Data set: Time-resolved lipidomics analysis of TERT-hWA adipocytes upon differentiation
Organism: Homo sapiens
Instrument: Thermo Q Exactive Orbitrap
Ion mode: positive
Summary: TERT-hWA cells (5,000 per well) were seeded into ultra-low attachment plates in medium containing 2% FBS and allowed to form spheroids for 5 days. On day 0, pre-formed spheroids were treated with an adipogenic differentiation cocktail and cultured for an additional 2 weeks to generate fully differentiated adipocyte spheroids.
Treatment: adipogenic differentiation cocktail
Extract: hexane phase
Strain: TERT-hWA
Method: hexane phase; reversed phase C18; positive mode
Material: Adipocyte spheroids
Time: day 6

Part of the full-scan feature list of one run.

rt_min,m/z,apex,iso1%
30.70,434.781,5.7e4,-
30.70,454.293,4.8e4,-
30.70,341.267,4.8e4,-
30.70,483.865,4.2e4,-
30.74,273.185,2.5e5,-
30.74,314.196,1.4e5,-
30.74,308.207,5.8e4,-
30.74,326.342,5.3e4,-
30.74,736.544,4.8e4,-
30.74,766.582,4.7e4,-
30.74,293.136,4.6e4,-
30.79,442.303,9.7e4,-
30.79,409.372,7.8e4,-
30.79,495.835,7.6e4,-
30.79,311.220,5.3e4,-
30.79,332.331,4.9e4,-
30.79,368.425,4.7e4,-
30.79,456.230,4.5e4,-
30.83,293.173,1.0e5,-
30.83,271.189,5.5e4,-
30.83,379.253,4.5e4,-
30.83,297.169,4.3e4,-
30.87,301.901,1.2e5,-
30.87,368.292,7.5e4,-
30.87,278.132,6.7e4,-
30.92,328.012,2.2e5,-
30.92,585.376,5.7e4,-
30.92,470.334,5.4e4,-
30.92,386.283,4.9e4,-
30.96,466.876,1.6e5,-
30.96,255.232,1.5e5,-
30.96,299.147,1.3e5,-
30.96,313.162,1.0e5,-
30.96,601.472,5.0e4,-
30.96,284.222,5.0e4,-
30.96,309.131,4.9e4,-
31.01,686.440,1.0e5,-
31.01,563.822,7.0e4,-
31.01,271.227,6.1e4,-
31.01,464.293,5.4e4,-
31.01,287.147,4.2e4,-
31.01,556.944,3.9e4,-
31.05,260.150,5.4e4,-
31.05,297.279,5.1e4,-
31.05,257.175,4.6e4,-
31.09,265.142,7.8e4,-
31.09,504.348,6.6e4,-
31.09,317.194,5.3e4,-
31.09,356.389,5.1e4,-
31.14,252.189,1.4e5,-
31.14,338.232,7.7e4,-
31.14,377.327,7.5e4,-
31.14,256.080,4.3e4,-
31.18,350.987,1.7e5,-
31.18,555.467,7.0e4,-
31.18,385.776,5.4e4,-
31.23,378.213,6.7e4,-
31.23,311.295,4.8e4,-
31.23,361.856,4.6e4,-
31.23,548.376,4.5e4,-
31.27,295.116,5.9e4,-
31.27,478.927,5.7e4,-
31.27,504.849,4.5e4,-
31.32,316.212,5.5e4,-
31.36,399.250,9.4e4,-
31.36,536.804,7.2e4,-
31.36,277.178,5.5e4,-
31.36,305.172,4.5e4,-
31.36,458.844,4.3e4,-
31.36,377.269,4.3e4,-
31.36,415.878,4.2e4,-
31.40,414.184,5.7e4,-
31.40,429.320,5.1e4,-
31.40,291.157,4.8e4,-
31.40,378.901,4.8e4,-
31.40,330.264,4.1e4,-
31.45,344.866,1.4e5,-
31.45,335.256,5.8e4,-
31.45,286.202,5.4e4,-
31.45,258.170,5.2e4,-
31.49,584.474,1.3e5,-
31.49,400.885,6.5e4,-
31.49,368.265,5.4e4,-
31.58,285.131,1.1e5,-
31.58,251.163,1.1e5,-
31.58,434.781,6.6e4,-
31.58,666.688,4.9e4,-
31.58,555.177,4.7e4,-
31.58,311.295,4.1e4,-
31.63,306.301,1.9e5,-
31.63,429.262,7.6e4,-
31.63,498.401,5.7e4,-
31.63,385.184,5.4e4,-
31.63,415.317,5.1e4,-
31.63,594.602,5.1e4,-
31.67,369.888,1.8e5,-
31.67,348.991,1.7e5,-
31.67,331.223,8.7e4,-
31.67,462.147,7.8e4,-
31.67,363.231,5.7e4,-
31.67,701.256,5.1e4,-
31.67,470.333,4.6e4,-
31.67,538.145,4.4e4,-
31.67,273.942,4.4e4,-
31.71,293.197,1.5e5,-
31.71,256.264,1.3e5,-
31.71,271.116,1.2e5,-
31.71,335.175,9.9e4,-
31.71,289.178,6.4e4,-
31.71,325.163,6.3e4,-
31.71,588.553,6.3e4,-
31.71,369.189,5.2e4,-
31.76,309.168,5.8e4,-
31.76,256.080,4.9e4,-
31.76,406.786,4.7e4,-
31.80,281.136,5.8e4,-
31.80,507.860,5.2e4,-
31.80,546.915,4.4e4,-
31.85,311.147,9.1e4,-
31.85,464.293,5.5e4,-
31.85,468.873,5.2e4,-
31.85,317.136,5.0e4,-
31.85,281.211,4.6e4,-
31.89,288.225,9.4e4,-
31.89,283.226,6.8e4,-
31.89,278.269,5.3e4,-
31.93,644.495,9.4e4,-
31.93,311.220,4.8e4,-
31.93,485.360,4.6e4,-
31.93,672.526,4.4e4,-
31.93,413.323,4.2e4,-
31.98,385.776,5.7e4,-
31.98,362.216,4.7e4,-
31.98,497.832,4.5e4,-
32.02,469.330,1.5e5,-
32.02,274.882,1.3e5,-
32.02,641.838,1.0e5,-
32.02,684.804,7.0e4,-
32.02,385.154,6.8e4,-
32.02,319.284,6.1e4,-
32.02,323.147,5.9e4,-
32.02,274.188,5.2e4,-
32.02,325.292,4.1e4,-
32.07,341.158,7.6e4,-
32.07,416.374,4.8e4,-
32.07,297.169,4.7e4,-
32.07,287.147,4.6e4,-
32.07,267.269,4.5e4,-
32.11,336.129,2.0e5,-
32.11,261.110,1.3e5,-
32.11,750.794,7.8e4,-
32.11,260.150,5.4e4,-
32.11,520.437,5.1e4,-
32.11,493.445,4.8e4,-
32.11,553.198,4.5e4,-
32.11,377.269,4.3e4,-
32.16,614.819,1.4e5,-
32.16,573.851,1.1e5,-
32.16,450.358,1.0e5,-
32.16,602.851,9.4e4,-
32.16,352.983,7.8e4,-
32.16,369.298,5.5e4,-
32.16,606.788,5.3e4,-
32.16,761.221,5.0e4,-
32.20,260.186,1.6e5,-
32.20,284.994,1.2e5,-
32.20,571.462,9.9e4,-
32.20,385.235,7.6e4,-
32.20,455.314,7.4e4,-
32.20,454.293,5.8e4,-
32.20,258.170,5.0e4,-
32.20,736.544,5.0e4,-
32.20,385.292,4.7e4,-
32.24,342.869,2.2e5,-
32.24,685.437,2.0e5,-
32.24,481.285,1.0e5,-
32.24,344.228,1.0e5,-
32.24,391.108,9.8e4,-
32.24,276.879,9.0e4,-
32.24,513.420,8.7e4,-
32.24,329.158,7.5e4,-
32.24,257.100,7.3e4,-
32.24,631.810,6.1e4,-
32.24,410.940,4.8e4,-
32.29,425.215,1.2e5,-
32.29,682.807,1.1e5,-
32.29,738.826,5.6e4,-
32.29,339.142,5.5e4,-
32.29,317.136,4.9e4,-
32.29,293.136,4.8e4,-
32.29,257.175,4.5e4,-
32.29,297.279,4.5e4,-
32.33,306.943,9.6e4,-
32.33,311.256,9.1e4,-
32.33,616.816,9.0e4,-
32.33,478.179,8.1e4,-
32.33,295.152,7.0e4,-
32.33,276.217,6.4e4,-
32.33,327.179,5.7e4,-
32.33,386.282,5.3e4,-
32.33,298.246,4.9e4,-
32.33,384.347,4.6e4,-
32.38,570.459,2.6e5,-
32.38,587.549,1.4e5,-
32.38,548.829,1.1e5,-
32.38,283.152,9.5e4,-
32.38,253.142,7.9e4,-
32.38,615.488,6.7e4,-
32.38,269.075,5.9e4,-
32.38,751.563,5.0e4,-
32.38,330.301,4.8e4,-
32.42,546.832,1.7e5,-
32.42,567.322,1.4e5,-
32.42,439.872,7.2e4,-
32.42,255.121,6.9e4,-
32.42,434.781,4.6e4,-
32.46,371.885,7.1e4,-
32.46,493.895,5.8e4,-
32.51,349.060,1.1e5,-
32.51,267.158,1.1e5,-
32.51,670.838,8.0e4,-
32.51,341.267,5.3e4,-
32.55,311.929,2.3e5,-
32.55,559.518,1.6e5,43
32.55,281.173,1.5e5,-
32.55,269.210,1.5e5,-
32.55,400.298,9.4e4,-
32.55,430.244,7.7e4,-
32.55,388.255,7.6e4,-
32.55,304.300,7.3e4,-
32.55,476.307,4.5e4,-
32.60,490.870,2.5e5,-
32.60,896.797,2.5e5,-
32.60,583.880,2.4e5,-
32.60,697.850,2.4e5,-
32.60,558.858,2.3e5,-
32.60,612.879,2.2e5,-
32.60,365.106,2.2e5,-
32.60,651.868,2.2e5,-
32.60,680.867,1.9e5,-
32.60,626.845,1.9e5,-
32.60,719.855,1.9e5,-
32.60,964.785,1.9e5,-
32.60,1032.772,1.7e5,-
32.60,663.856,1.7e5,-
32.60,277.910,1.6e5,-
32.60,787.841,1.6e5,-
32.60,315.178,1.5e5,-
32.60,748.854,1.5e5,-
32.60,762.821,1.4e5,-
32.60,345.898,1.4e5,-
32.60,413.885,1.3e5,-
32.60,694.833,1.3e5,-
32.60,855.827,1.2e5,-
32.60,830.807,1.2e5,-
32.60,313.236,1.0e5,-
32.60,898.797,1.0e5,-
32.60,301.162,9.7e4,-
32.60,399.309,9.5e4,-
32.60,379.251,9.4e4,-
32.60,884.831,8.9e4,-
32.60,443.335,8.8e4,-
32.60,429.320,8.6e4,-
32.60,355.282,6.9e4,-
32.60,369.298,6.5e4,-
32.60,368.425,6.3e4,-
32.60,332.331,6.1e4,-
32.60,256.079,6.0e4,-
32.60,402.358,5.6e4,-
32.60,385.292,5.3e4,-
32.60,608.385,5.2e4,-
32.60,287.147,5.2e4,-
32.60,291.962,5.1e4,-
32.64,270.978,2.6e5,-
32.64,731.844,2.5e5,-
32.64,284.331,2.5e5,-
32.64,669.372,2.4e5,-
32.64,975.315,2.4e5,130
32.64,867.819,2.1e5,-
32.64,799.831,2.0e5,-
32.64,635.378,2.0e5,-
32.64,257.136,1.9e5,-
32.64,833.826,1.9e5,-
32.64,1009.309,1.9e5,-
32.64,317.115,1.7e5,-
32.64,1043.304,1.6e5,150
32.64,467.302,1.5e5,-
32.64,773.829,1.4e5,-
32.64,1111.290,1.3e5,124
32.64,1077.298,1.3e5,-
32.64,261.131,1.2e5,-
32.64,481.873,1.2e5,-
32.64,474.940,1.2e5,-
32.64,331.210,1.1e5,-
32.64,816.842,1.1e5,-
32.64,1037.786,1.1e5,-
32.64,489.315,1.0e5,-
32.64,271.153,1.0e5,-
32.64,678.903,9.3e4,-
32.64,556.944,8.7e4,-
32.64,983.307,8.1e4,-
32.64,549.861,8.0e4,-
32.64,610.915,8.0e4,-
32.64,589.854,7.3e4,-
32.64,317.194,6.8e4,-
32.64,952.818,5.0e4,-
32.69,786.826,2.6e5,-
32.69,812.832,2.4e5,-
32.69,778.839,2.2e5,56
32.69,351.100,2.2e5,-
32.69,708.821,2.0e5,-
32.69,744.845,2.0e5,-
32.69,640.834,1.9e5,-
32.69,880.820,1.7e5,94
32.69,854.813,1.6e5,-
32.69,922.801,1.5e5,75
32.69,990.789,1.5e5,-
32.69,943.796,1.5e5,-
32.69,776.807,1.5e5,-
32.69,948.808,1.4e5,-
32.69,807.822,1.4e5,36
32.69,914.815,1.4e5,74
32.69,358.251,1.3e5,-
32.69,710.851,1.3e5,-
32.69,1016.794,1.3e5,-
32.69,844.794,1.1e5,-
32.69,1126.764,1.1e5,-
32.69,264.929,1.0e5,-
32.69,875.810,9.3e4,64
32.69,1058.776,9.3e4,-
32.69,739.835,9.2e4,-
32.69,1084.783,9.2e4,-
32.69,1011.784,8.5e4,-
32.69,912.780,8.2e4,-
32.69,1152.772,8.0e4,-
32.69,1079.774,7.8e4,-
32.69,672.853,7.3e4,-
32.69,740.840,7.0e4,-
32.69,977.788,6.9e4,-
32.69,339.239,4.9e4,-
32.73,269.198,6.5e4,-
32.73,315.084,6.1e4,-
32.73,415.242,5.7e4,-
32.73,393.229,5.7e4,-
32.73,485.360,5.1e4,-
32.73,252.145,5.1e4,-
32.73,459.269,5.0e4,-
32.73,437.255,4.8e4,-
32.73,1194.752,4.3e4,-
32.78,271.033,2.0e5,-
32.78,283.213,7.2e4,-
32.78,258.110,2.4e4,-
32.82,355.012,7.1e4,-
32.82,314.098,3.9e4,-
32.82,252.160,3.8e4,-
32.82,918.784,3.3e4,-
32.82,986.771,2.1e4,-
32.86,442.871,1.1e5,-
32.86,510.858,8.6e4,-
32.86,578.846,7.2e4,-
32.86,646.833,5.7e4,-
32.86,714.821,5.2e4,-
32.86,444.866,4.3e4,-
32.86,357.009,4.1e4,-
32.86,782.808,3.8e4,-
32.86,512.853,3.5e4,-
32.86,850.796,3.5e4,-
32.86,376.878,2.9e4,-
32.86,580.841,2.5e4,-
32.86,613.885,2.5e4,-
32.86,545.897,2.5e4,-
32.86,1020.812,2.3e4,-
32.86,359.008,2.3e4,-
32.86,648.828,2.2e4,-
32.86,832.822,1.9e4,-
32.86,681.872,1.6e4,-
32.91,306.895,1.0e5,-
32.91,374.883,8.3e4,-
32.91,308.891,4.1e4,-
32.91,409.922,2.4e4,-
32.91,588.821,2.0e4,-
32.91,712.821,1.9e4,-
32.91,410.917,1.9e4,-
32.91,273.946,1.9e4,-
32.91,780.809,1.9e4,-
32.91,900.811,1.8e4,-
32.91,507.861,1.5e4,-
32.91,478.905,1.5e4,-
32.91,546.893,1.5e4,-
32.91,575.849,1.3e4,-
32.91,505.863,1.2e4,-
32.96,764.835,2.9e4,-
32.96,341.934,1.9e4,-
32.96,439.873,1.7e4,-
32.96,342.930,1.7e4,-
32.96,534.867,1.2e4,-
32.96,698.793,1.2e4,-
32.96,354.013,1.2e4,-
33.00,560.873,6.2e4,-
33.00,628.860,4.7e4,-
